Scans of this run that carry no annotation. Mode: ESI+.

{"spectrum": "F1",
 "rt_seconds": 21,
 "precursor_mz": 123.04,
 "m_z": [105.0341, 105.0700, 108.0570],
 "intensity": [100, 12, 13]}

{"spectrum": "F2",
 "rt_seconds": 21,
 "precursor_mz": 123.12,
 "m_z": [105.0337, 105.0450, 108.0575, 123.1169],
 "intensity": [38, 10, 5, 100]}

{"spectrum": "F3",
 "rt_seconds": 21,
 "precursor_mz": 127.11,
 "m_z": [109.0651, 109.1014, 127.1118],
 "intensity": [35, 100, 37]}

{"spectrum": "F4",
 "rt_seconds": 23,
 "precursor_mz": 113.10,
 "m_z": [113.0236, 113.0599, 113.0963],
 "intensity": [13, 100, 68]}

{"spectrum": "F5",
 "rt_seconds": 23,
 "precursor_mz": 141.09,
 "m_z": [107.8680, 113.0420, 123.0805, 123.1169, 141.0913],
 "intensity": [5, 7, 36, 100, 50]}

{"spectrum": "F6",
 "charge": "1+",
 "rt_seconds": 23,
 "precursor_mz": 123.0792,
 "m_z": [105.0337, 108.0573, 123.0799],
 "intensity": [51, 7, 100]}

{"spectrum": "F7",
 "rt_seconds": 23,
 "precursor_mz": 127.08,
 "m_z": [109.0285, 109.0650, 109.1014],
 "intensity": [3, 33, 100]}

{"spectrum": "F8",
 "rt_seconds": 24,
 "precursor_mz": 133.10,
 "m_z": [103.0544, 105.0702, 115.0544, 131.0855, 133.1010],
 "intensity": [4, 100, 9, 9, 84]}

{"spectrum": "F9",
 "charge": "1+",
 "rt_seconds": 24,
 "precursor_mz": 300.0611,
 "m_z": [282.0490, 284.0508, 286.0274, 300.0620],
 "intensity": [6, 4, 14, 100]}

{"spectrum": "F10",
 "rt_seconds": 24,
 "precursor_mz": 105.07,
 "m_z": [103.0547, 105.0702],
 "intensity": [18, 100]}

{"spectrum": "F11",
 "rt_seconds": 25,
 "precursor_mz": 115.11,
 "m_z": [115.0392, 115.0756, 115.0950, 115.1120],
 "intensity": [11, 100, 30, 6]}

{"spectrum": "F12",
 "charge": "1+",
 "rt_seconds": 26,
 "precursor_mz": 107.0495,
 "m_z": [105.0449, 105.0702, 107.0494],
 "intensity": [21, 61, 100]}

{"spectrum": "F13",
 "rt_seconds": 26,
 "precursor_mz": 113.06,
 "m_z": [102.1359, 113.0600],
 "intensity": [3, 100]}

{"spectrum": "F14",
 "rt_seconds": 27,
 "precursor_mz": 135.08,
 "m_z": [105.0701, 107.0494, 107.0858, 109.0649, 117.0700, 119.0856, 135.0805],
 "intensity": [11, 10, 100, 4, 4, 13, 18]}

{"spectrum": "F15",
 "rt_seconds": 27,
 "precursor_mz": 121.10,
 "m_z": [103.0546, 105.0447, 105.0702, 119.0856, 121.1012],
 "intensity": [15, 6, 53, 9, 100]}

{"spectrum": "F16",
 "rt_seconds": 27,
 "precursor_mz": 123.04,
 "m_z": [105.0337, 105.0452, 105.0707, 108.0571],
 "intensity": [100, 17, 8, 20]}

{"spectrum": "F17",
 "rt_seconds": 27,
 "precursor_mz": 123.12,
 "m_z": [102.1162, 105.0337, 105.0702, 108.0572, 123.1169],
 "intensity": [3, 37, 5, 6, 100]}

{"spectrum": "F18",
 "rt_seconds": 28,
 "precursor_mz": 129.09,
 "m_z": [101.0598, 111.0806, 111.1171, 129.0910],
 "intensity": [32, 100, 15, 51]}

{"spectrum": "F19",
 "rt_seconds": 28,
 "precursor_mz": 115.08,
 "m_z": [115.0506, 115.0755, 115.0949, 115.1123],
 "intensity": [11, 100, 45, 6]}

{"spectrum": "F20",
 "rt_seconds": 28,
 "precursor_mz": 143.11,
 "m_z": [107.0858, 111.8562, 125.0962, 128.0619, 143.1064],
 "intensity": [32, 5, 65, 88, 100]}

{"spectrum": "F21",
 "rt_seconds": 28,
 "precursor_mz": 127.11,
 "m_z": [109.0287, 109.0650, 109.1014, 127.1118],
 "intensity": [2, 34, 100, 26]}

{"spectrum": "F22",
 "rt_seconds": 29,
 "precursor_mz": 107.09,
 "m_z": [105.0452, 105.0702],
 "intensity": [34, 100]}

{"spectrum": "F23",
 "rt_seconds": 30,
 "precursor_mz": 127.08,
 "m_z": [109.0650, 109.1014],
 "intensity": [27, 100]}

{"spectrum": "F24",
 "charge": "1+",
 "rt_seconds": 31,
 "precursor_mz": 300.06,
 "m_z": [116.1231, 129.0114, 148.1363, 215.7832, 282.0524, 284.0498, 286.0299, 300.0615],
 "intensity": [2, 2, 3, 3, 4, 4, 13, 100]}

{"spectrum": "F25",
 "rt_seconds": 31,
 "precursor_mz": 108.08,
 "m_z": [106.0736, 108.0811],
 "intensity": [21, 100]}

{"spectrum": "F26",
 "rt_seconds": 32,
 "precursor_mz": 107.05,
 "m_z": [105.0450, 105.0702, 107.0495],
 "intensity": [17, 71, 100]}

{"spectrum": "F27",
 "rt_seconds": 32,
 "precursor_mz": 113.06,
 "m_z": [107.9505, 111.0152, 113.0597],
 "intensity": [7, 7, 100]}

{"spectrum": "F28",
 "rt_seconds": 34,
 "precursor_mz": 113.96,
 "m_z": [108.0353, 113.9639],
 "intensity": [1, 100]}

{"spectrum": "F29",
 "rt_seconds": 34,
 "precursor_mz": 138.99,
 "m_z": [113.9639, 115.9703, 116.9722, 121.0285, 121.1012],
 "intensity": [8, 100, 15, 10, 2]}

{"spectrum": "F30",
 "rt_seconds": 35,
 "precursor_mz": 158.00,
 "m_z": [106.9922, 111.9686, 125.0026, 129.9791, 139.9629, 158.0034],
 "intensity": [73, 25, 100, 6, 2, 4]}

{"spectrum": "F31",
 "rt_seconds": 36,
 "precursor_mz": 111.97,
 "m_z": [111.9688, 112.0392, 112.0503, 112.0839],
 "intensity": [100, 7, 8, 9]}

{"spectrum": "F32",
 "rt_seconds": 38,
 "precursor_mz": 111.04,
 "m_z": [101.9090],
 "intensity": [100]}

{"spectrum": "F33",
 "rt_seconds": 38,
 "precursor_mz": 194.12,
 "m_z": [107.0492, 116.9660, 118.9543, 119.9620, 135.0440, 141.9703, 142.9779, 147.9566, 152.9618, 156.9572, 170.9144, 170.9729, 188.9247, 194.1174],
 "intensity": [2, 3, 6, 2, 34, 53, 32, 7, 2, 9, 2, 92, 6, 100]}

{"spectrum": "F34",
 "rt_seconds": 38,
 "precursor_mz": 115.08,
 "m_z": [114.9714, 115.0756, 115.0946, 115.1228],
 "intensity": [100, 68, 66, 6]}

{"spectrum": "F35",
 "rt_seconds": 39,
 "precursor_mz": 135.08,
 "m_z": [105.0702, 107.0494, 107.0858, 116.9667, 117.0697, 135.0806],
 "intensity": [12, 20, 100, 3, 3, 29]}

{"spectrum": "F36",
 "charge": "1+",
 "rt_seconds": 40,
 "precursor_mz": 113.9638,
 "m_z": [108.9585, 113.9639],
 "intensity": [10, 100]}

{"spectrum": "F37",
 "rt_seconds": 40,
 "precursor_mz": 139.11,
 "m_z": [114.9713, 115.9702, 116.9658, 121.0284, 121.1014, 139.1116],
 "intensity": [3, 100, 11, 7, 3, 7]}

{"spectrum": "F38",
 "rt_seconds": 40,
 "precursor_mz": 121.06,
 "m_z": [115.9702, 116.9666],
 "intensity": [100, 4]}

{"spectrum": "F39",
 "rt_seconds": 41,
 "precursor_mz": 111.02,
 "m_z": [111.0444, 111.0806],
 "intensity": [67, 100]}

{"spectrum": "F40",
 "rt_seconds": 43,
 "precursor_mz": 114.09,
 "m_z": [108.9585, 114.0915],
 "intensity": [4, 100]}

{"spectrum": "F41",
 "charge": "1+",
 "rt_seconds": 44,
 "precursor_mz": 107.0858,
 "m_z": [105.0452, 105.0701, 107.0858],
 "intensity": [11, 48, 100]}

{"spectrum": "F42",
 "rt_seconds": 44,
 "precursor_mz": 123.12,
 "m_z": [100.0249, 105.0338, 105.0448, 116.9661, 117.9662, 123.1169],
 "intensity": [8, 29, 5, 42, 100, 92]}

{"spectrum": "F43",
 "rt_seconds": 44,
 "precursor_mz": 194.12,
 "m_z": [107.0490, 108.9611, 116.9661, 118.9543, 135.0440, 141.9703, 142.9778, 147.9569, 152.9626, 156.9572, 170.9135, 170.9729, 188.9241, 194.1174],
 "intensity": [2, 1, 6, 5, 39, 35, 20, 6, 2, 7, 2, 56, 4, 100]}

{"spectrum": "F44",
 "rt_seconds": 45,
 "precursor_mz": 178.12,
 "m_z": [100.0014, 119.0493, 131.9496, 136.9313, 150.0264, 154.9414, 155.0019, 172.9525, 178.1224],
 "intensity": [2, 28, 2, 3, 3, 9, 3, 14, 100]}

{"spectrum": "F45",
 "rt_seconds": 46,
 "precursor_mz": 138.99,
 "m_z": [114.9713, 115.9702, 121.0285, 121.1013],
 "intensity": [3, 100, 12, 2]}

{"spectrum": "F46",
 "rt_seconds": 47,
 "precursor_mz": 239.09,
 "m_z": [105.0338, 117.9093, 126.0974, 159.8872, 182.9081, 192.9483, 200.9188, 210.9596, 215.9643, 218.9291, 220.9579, 228.9134, 239.0885],
 "intensity": [6, 5, 5, 5, 9, 43, 45, 7, 34, 33, 9, 23, 100]}

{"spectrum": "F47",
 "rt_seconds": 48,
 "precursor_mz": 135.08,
 "m_z": [105.0699, 107.0496, 107.0858, 116.9663, 135.0805],
 "intensity": [4, 24, 100, 6, 32]}

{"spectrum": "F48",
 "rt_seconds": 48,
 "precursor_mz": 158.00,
 "m_z": [102.0916, 106.9922, 111.9685, 125.0026, 158.0034],
 "intensity": [2, 75, 5, 100, 4]}

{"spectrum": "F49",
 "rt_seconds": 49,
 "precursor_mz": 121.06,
 "m_z": [105.0702, 114.9705, 115.9702],
 "intensity": [6, 3, 100]}

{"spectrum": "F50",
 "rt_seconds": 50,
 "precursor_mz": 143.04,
 "m_z": [101.9503, 102.0133, 107.0855, 113.9640, 114.9657, 116.9664, 117.9660, 118.9628, 119.9610, 120.0237, 125.0600, 125.0962, 132.9754, 140.9827],
 "intensity": [7, 13, 2, 9, 21, 13, 12, 7, 2, 100, 3, 12, 7, 2]}

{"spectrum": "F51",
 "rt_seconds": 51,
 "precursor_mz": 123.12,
 "m_z": [100.0247, 105.0339, 116.9662, 117.9662, 123.1168],
 "intensity": [6, 18, 32, 100, 70]}

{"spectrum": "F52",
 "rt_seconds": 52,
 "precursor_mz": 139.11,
 "m_z": [114.9710, 115.9702, 116.9661, 121.0286, 121.1011, 139.1115],
 "intensity": [3, 100, 17, 8, 2, 7]}

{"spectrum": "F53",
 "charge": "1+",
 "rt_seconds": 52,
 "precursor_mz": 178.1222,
 "m_z": [119.0492, 136.9309, 154.9419, 156.0744, 172.9534, 178.1223],
 "intensity": [32, 3, 7, 2, 14, 100]}

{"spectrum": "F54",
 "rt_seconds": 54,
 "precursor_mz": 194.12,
 "m_z": [116.9665, 118.9548, 119.9618, 135.0441, 141.9702, 142.9778, 144.9966, 147.9564, 152.9622, 156.9574, 170.9730, 188.9241, 194.1174],
 "intensity": [8, 5, 1, 37, 35, 20, 1, 3, 7, 6, 61, 3, 100]}

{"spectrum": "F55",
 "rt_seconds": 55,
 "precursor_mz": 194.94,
 "m_z": [103.8622, 109.9592, 116.8672, 121.1010, 136.0467, 161.9034, 163.0389, 163.0754, 167.9030, 170.9734, 171.9765, 176.9326, 177.0911, 177.1639, 194.9434],
 "intensity": [1, 2, 1, 4, 1, 1, 1, 1, 1, 2, 2, 13, 1, 8, 100]}

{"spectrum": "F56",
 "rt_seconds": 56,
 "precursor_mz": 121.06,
 "m_z": [105.0451, 105.0704, 115.9701],
 "intensity": [5, 3, 100]}

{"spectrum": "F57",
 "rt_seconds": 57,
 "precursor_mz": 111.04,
 "m_z": [104.8883, 108.6802],
 "intensity": [100, 77]}

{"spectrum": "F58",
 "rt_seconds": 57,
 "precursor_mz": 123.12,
 "m_z": [100.0247, 105.0339, 105.0447, 116.9662, 117.9663, 123.1169],
 "intensity": [8, 18, 5, 23, 100, 88]}

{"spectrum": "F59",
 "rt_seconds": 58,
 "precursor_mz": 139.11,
 "m_z": [114.9710, 115.9701, 116.9661, 121.0284, 121.1011, 139.1116],
 "intensity": [3, 100, 12, 12, 3, 8]}

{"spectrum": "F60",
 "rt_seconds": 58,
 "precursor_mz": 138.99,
 "m_z": [114.9710, 115.9701, 121.0285, 121.1010],
 "intensity": [3, 100, 10, 3]}

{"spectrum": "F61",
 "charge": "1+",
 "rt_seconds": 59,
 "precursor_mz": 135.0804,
 "m_z": [105.0703, 107.0495, 107.0857, 116.9666, 119.0857, 122.9878, 135.0805],
 "intensity": [6, 25, 100, 3, 3, 3, 37]}

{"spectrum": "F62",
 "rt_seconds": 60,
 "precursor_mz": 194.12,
 "m_z": [107.0495, 107.1155, 116.9663, 118.9548, 135.0441, 141.9702, 142.9781, 144.9619, 147.9565, 152.9622, 156.9571, 170.9137, 170.9730, 188.9242, 194.1174],
 "intensity": [3, 1, 3, 3, 38, 35, 19, 2, 2, 7, 3, 2, 62, 3, 100]}

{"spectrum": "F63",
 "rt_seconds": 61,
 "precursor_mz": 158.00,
 "m_z": [102.0914, 106.9922, 111.9687, 125.0025, 158.0032],
 "intensity": [2, 78, 6, 100, 4]}

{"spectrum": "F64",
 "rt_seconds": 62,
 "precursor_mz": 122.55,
 "m_z": [100.0249, 105.0337, 105.0453, 116.9663, 117.9663],
 "intensity": [3, 11, 3, 100, 51]}

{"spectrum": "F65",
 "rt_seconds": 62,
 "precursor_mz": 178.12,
 "m_z": [119.0493, 136.9315, 150.0262, 154.9415, 172.9528, 178.1225],
 "intensity": [28, 2, 7, 4, 16, 100]}

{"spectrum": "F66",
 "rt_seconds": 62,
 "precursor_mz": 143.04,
 "m_z": [101.9500, 102.0134, 107.0858, 113.9640, 114.9657, 116.9663, 117.9662, 118.9631, 119.9608, 120.0237, 125.0963, 132.9757],
 "intensity": [3, 14, 3, 9, 17, 12, 11, 7, 3, 100, 11, 6]}

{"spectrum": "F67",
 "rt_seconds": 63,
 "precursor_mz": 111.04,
 "m_z": [107.4266],
 "intensity": [100]}

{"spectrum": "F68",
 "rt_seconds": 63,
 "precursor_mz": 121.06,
 "m_z": [105.0454, 105.0701, 115.9702, 116.9660],
 "intensity": [4, 11, 100, 3]}

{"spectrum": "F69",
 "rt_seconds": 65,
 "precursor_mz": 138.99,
 "m_z": [113.9640, 114.9710, 115.9702, 121.0285, 121.1016],
 "intensity": [2, 2, 100, 13, 3]}

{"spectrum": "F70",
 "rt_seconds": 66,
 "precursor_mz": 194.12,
 "m_z": [107.0494, 116.9662, 118.9543, 135.0439, 141.9702, 142.9782, 147.9567, 156.9572, 170.9729, 188.9230, 194.1173],
 "intensity": [2, 3, 3, 34, 36, 18, 3, 7, 52, 2, 100]}

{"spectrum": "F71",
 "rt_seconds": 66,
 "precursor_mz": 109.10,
 "m_z": [101.0145, 107.0858, 109.1014],
 "intensity": [4, 5, 100]}

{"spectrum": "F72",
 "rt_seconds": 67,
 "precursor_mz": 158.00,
 "m_z": [102.0917, 106.9922, 111.9685, 125.0026, 158.0034],
 "intensity": [2, 73, 5, 100, 4]}

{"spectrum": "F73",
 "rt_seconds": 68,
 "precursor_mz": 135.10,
 "m_z": [105.0700, 107.0494, 107.0858],
 "intensity": [14, 23, 100]}

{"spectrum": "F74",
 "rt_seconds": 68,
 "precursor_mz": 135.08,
 "m_z": [105.0697, 107.0496, 107.0858, 109.0652, 116.9661, 117.0697, 119.0853, 135.0803],
 "intensity": [7, 27, 100, 4, 5, 3, 4, 21]}

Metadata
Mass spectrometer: qExactive
Method: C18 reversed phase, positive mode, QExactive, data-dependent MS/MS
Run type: blank
Study: Fermentation Festival Samples GNPS
